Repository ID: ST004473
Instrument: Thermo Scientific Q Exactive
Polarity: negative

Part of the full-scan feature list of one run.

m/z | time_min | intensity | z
115.040 | 1.49 | 7.5e5 | -
339.200 | 1.96 | 5.3e5 | 1
325.185 | 1.97 | 9.0e5 | 1
311.169 | 1.97 | 8.6e5 | 1
126.905 | 2.06 | 1.2e6 | -
246.008 | 2.24 | 5.5e5 | 1
327.233 | 2.26 | 6.6e5 | 1
311.296 | 2.30 | 5.1e5 | 1
303.233 | 2.31 | 1.5e6 | 1
248.024 | 2.32 | 4.2e6 | 1
283.264 | 2.32 | 4.7e7 | 1
281.249 | 2.32 | 1.1e7 | 1
279.233 | 2.34 | 8.6e6 | 1
388.156 | 2.34 | 5.2e5 | 1
269.249 | 2.34 | 4.9e5 | 1
255.233 | 2.36 | 5.0e7 | 1
277.218 | 2.36 | 1.2e6 | 1
253.218 | 2.36 | 4.5e5 | 1
315.254 | 2.36 | 4.3e5 | 1
106.041 | 2.36 | 4.3e5 | -
241.218 | 2.38 | 4.5e5 | 1
675.522 | 2.39 | 7.5e5 | 1
677.538 | 2.39 | 5.4e5 | 1
695.313 | 2.40 | 1.7e6 | 1
627.521 | 2.40 | 1.5e6 | 1
227.202 | 2.40 | 1.1e6 | 1
299.202 | 2.40 | 7.4e5 | 1
679.553 | 2.40 | 6.7e5 | 1
655.553 | 2.40 | 5.0e5 | 1
297.244 | 2.42 | 4.5e5 | 1
199.170 | 2.45 | 6.4e5 | 1
205.160 | 2.48 | 2.1e6 | 1
129.056 | 2.51 | 1.1e6 | 1
165.041 | 2.51 | 1.1e6 | -
106.041 | 2.51 | 7.3e5 | -
283.080 | 2.51 | 7.0e5 | 1
313.079 | 2.52 | 1.0e6 | 1
374.245 | 2.53 | 1.1e7 | 1
403.307 | 2.53 | 9.3e6 | 1
445.353 | 2.53 | 3.2e6 | 1
110.976 | 2.53 | 1.2e6 | -
437.240 | 2.53 | 1.2e6 | -
404.302 | 2.53 | 7.2e5 | 1
420.250 | 2.53 | 5.6e5 | 1
434.266 | 2.54 | 8.3e6 | 1
361.188 | 2.54 | 4.3e5 | -
420.297 | 2.55 | 3.2e6 | 1
417.596 | 2.55 | 2.6e6 | 1
239.060 | 2.55 | 1.5e6 | -
357.301 | 2.55 | 1.0e6 | 1
723.595 | 2.55 | 6.8e5 | 1
417.322 | 2.56 | 3.1e8 | 1
437.227 | 2.56 | 3.5e6 | 1
417.047 | 2.56 | 1.7e6 | 1
456.169 | 2.56 | 5.2e5 | 1
410.222 | 2.56 | 4.9e5 | 1
454.171 | 2.56 | 4.7e5 | -
283.264 | 2.57 | 2.7e7 | 1
80.917 | 2.57 | 1.6e7 | -
78.919 | 2.57 | 1.3e7 | -
393.278 | 2.57 | 7.8e6 | 1
223.028 | 2.57 | 1.0e6 | 1
389.048 | 2.58 | 3.6e6 | 1
417.052 | 2.58 | 2.2e6 | 1
389.291 | 2.60 | 5.1e8 | 1
255.233 | 2.60 | 3.2e7 | 1
409.196 | 2.60 | 1.5e6 | 1
695.564 | 2.60 | 1.4e6 | 1
329.270 | 2.60 | 9.8e5 | 1
375.276 | 2.61 | 1.0e7 | 1
365.247 | 2.61 | 5.9e6 | 1
389.535 | 2.61 | 4.0e6 | 1
389.043 | 2.61 | 3.8e6 | 1
411.194 | 2.61 | 1.7e6 | -
392.266 | 2.61 | 1.6e6 | -
417.591 | 2.61 | 1.5e6 | 1
667.532 | 2.61 | 1.4e6 | 1
146.966 | 2.61 | 9.0e5 | -
429.195 | 2.61 | 4.3e5 | 1
431.301 | 2.62 | 1.4e6 | 1
376.271 | 2.62 | 6.8e5 | 1
361.260 | 2.63 | 9.4e6 | 1
389.538 | 2.63 | 3.8e6 | 1
473.218 | 2.64 | 4.3e6 | 1
158.061 | 2.66 | 1.5e6 | 1
433.317 | 2.66 | 8.7e5 | 1
202.051 | 2.66 | 4.3e5 | -
298.943 | 2.68 | 7.2e5 | -
155.002 | 2.70 | 1.5e6 | -
126.905 | 2.70 | 8.5e5 | -
115.921 | 2.70 | 6.0e5 | -
89.024 | 2.71 | 1.9e6 | 1
135.045 | 2.74 | 5.9e5 | 1
174.056 | 2.74 | 5.0e5 | 1
144.045 | 2.77 | 2.2e6 | 1
463.328 | 2.79 | 7.4e5 | 1
146.025 | 2.81 | 4.5e5 | 1
885.550 | 2.85 | 4.8e5 | 1
345.088 | 2.93 | 7.8e5 | 1
365.247 | 2.93 | 4.7e5 | 1
134.895 | 2.97 | 4.0e6 | -
94.925 | 2.97 | 1.5e6 | -
136.892 | 2.97 | 1.3e6 | -
159.056 | 2.97 | 7.3e5 | 1
135.895 | 2.97 | 4.7e5 | 1
92.928 | 2.98 | 2.1e6 | -
96.970 | 2.98 | 9.4e5 | -
208.935 | 3.01 | 2.2e6 | -
210.932 | 3.01 | 9.2e5 | -
73.029 | 3.02 | 6.0e5 | 1
105.989 | 3.05 | 4.4e5 | -
75.009 | 3.06 | 4.5e5 | -
141.017 | 3.09 | 2.2e6 | 1
116.072 | 3.11 | 9.1e5 | -
99.006 | 3.12 | 4.6e5 | -
134.047 | 3.14 | 5.4e5 | -
115.070 | 3.19 | 8.0e5 | -
76.970 | 3.24 | 4.8e5 | -
83.025 | 3.24 | 4.7e5 | -
86.000 | 3.28 | 2.3e6 | -
158.124 | 3.29 | 7.9e5 | -
157.997 | 3.31 | 8.9e5 | -
155.062 | 3.39 | 1.2e6 | 1
158.061 | 3.42 | 8.3e7 | 1
130.066 | 3.42 | 3.2e6 | 1
144.045 | 3.43 | 1.6e7 | 1
129.056 | 3.46 | 1.8e6 | 1
106.041 | 3.47 | 4.6e5 | -
281.249 | 3.48 | 2.1e6 | 1
158.124 | 3.48 | 1.0e6 | 1
283.264 | 3.50 | 8.8e6 | 1
126.905 | 3.50 | 6.3e5 | -
279.233 | 3.53 | 1.1e6 | -
157.998 | 3.53 | 9.9e5 | -
158.125 | 3.53 | 9.4e5 | -
157.998 | 3.56 | 7.9e5 | -
158.125 | 3.56 | 6.1e5 | -
255.233 | 3.58 | 1.5e7 | 1
253.218 | 3.58 | 1.1e6 | -
269.249 | 3.58 | 4.3e5 | 1
293.176 | 3.64 | 5.1e5 | -
158.125 | 3.66 | 4.5e5 | -
241.217 | 3.69 | 9.0e5 | -
158.124 | 3.69 | 5.6e5 | -
158.124 | 3.76 | 4.4e5 | -
213.052 | 3.77 | 1.0e6 | -
227.202 | 3.81 | 1.4e6 | -
146.966 | 3.85 | 4.6e5 | -
135.045 | 3.93 | 6.4e5 | -
199.170 | 3.96 | 1.2e6 | 1
160.040 | 3.97 | 9.2e5 | -
298.943 | 4.00 | 6.7e5 | -
311.169 | 4.01 | 1.6e6 | 1
325.185 | 4.01 | 1.4e6 | 1
339.200 | 4.01 | 8.8e5 | 1
265.148 | 4.01 | 7.7e5 | 1
297.153 | 4.01 | 7.5e5 | 1
87.009 | 4.02 | 6.7e5 | 1
163.077 | 4.02 | 5.8e5 | 1
269.213 | 4.02 | 4.4e5 | 1
345.088 | 4.04 | 1.7e6 | 1
169.098 | 4.04 | 7.5e5 | -
333.092 | 4.04 | 5.4e5 | 1
142.087 | 4.04 | 4.6e5 | -
174.056 | 4.07 | 2.0e6 | 1
190.051 | 4.07 | 1.8e6 | 1
172.041 | 4.07 | 1.1e6 | 1
218.046 | 4.07 | 9.6e5 | -
95.025 | 4.09 | 5.1e6 | 1
140.976 | 4.09 | 2.3e6 | -
195.976 | 4.09 | 2.2e6 | -
142.973 | 4.09 | 2.2e6 | -
193.979 | 4.09 | 1.8e6 | -
197.973 | 4.09 | 1.1e6 | -
87.973 | 4.09 | 9.5e5 | -
157.123 | 4.09 | 9.4e5 | 1
144.970 | 4.09 | 7.3e5 | -
89.970 | 4.09 | 6.6e5 | -
182.046 | 4.09 | 5.9e5 | -
766.541 | 4.09 | 5.2e5 | 1
145.041 | 4.09 | 5.1e5 | -
241.073 | 4.12 | 2.0e6 | 1
152.035 | 4.12 | 8.0e5 | 1
265.075 | 4.12 | 5.6e5 | 1
134.895 | 4.19 | 1.3e6 | -
94.981 | 4.22 | 1.8e6 | -
155.002 | 4.22 | 1.2e6 | -
141.017 | 4.22 | 6.1e5 | 1
119.017 | 4.24 | 5.6e5 | -
121.041 | 4.29 | 1.6e6 | 1
96.970 | 4.31 | 5.8e5 | -
330.482 | 5.25 | 6.2e5 | -
122.061 | 6.31 | 4.8e5 | -
168.067 | 6.34 | 8.0e6 | 1
150.056 | 6.34 | 3.3e6 | 1
204.043 | 6.34 | 2.0e6 | 1
166.051 | 6.34 | 7.7e5 | 1
138.056 | 6.34 | 5.8e5 | 1
329.483 | 6.50 | 1.4e6 | -
218.034 | 6.65 | 4.8e5 | -
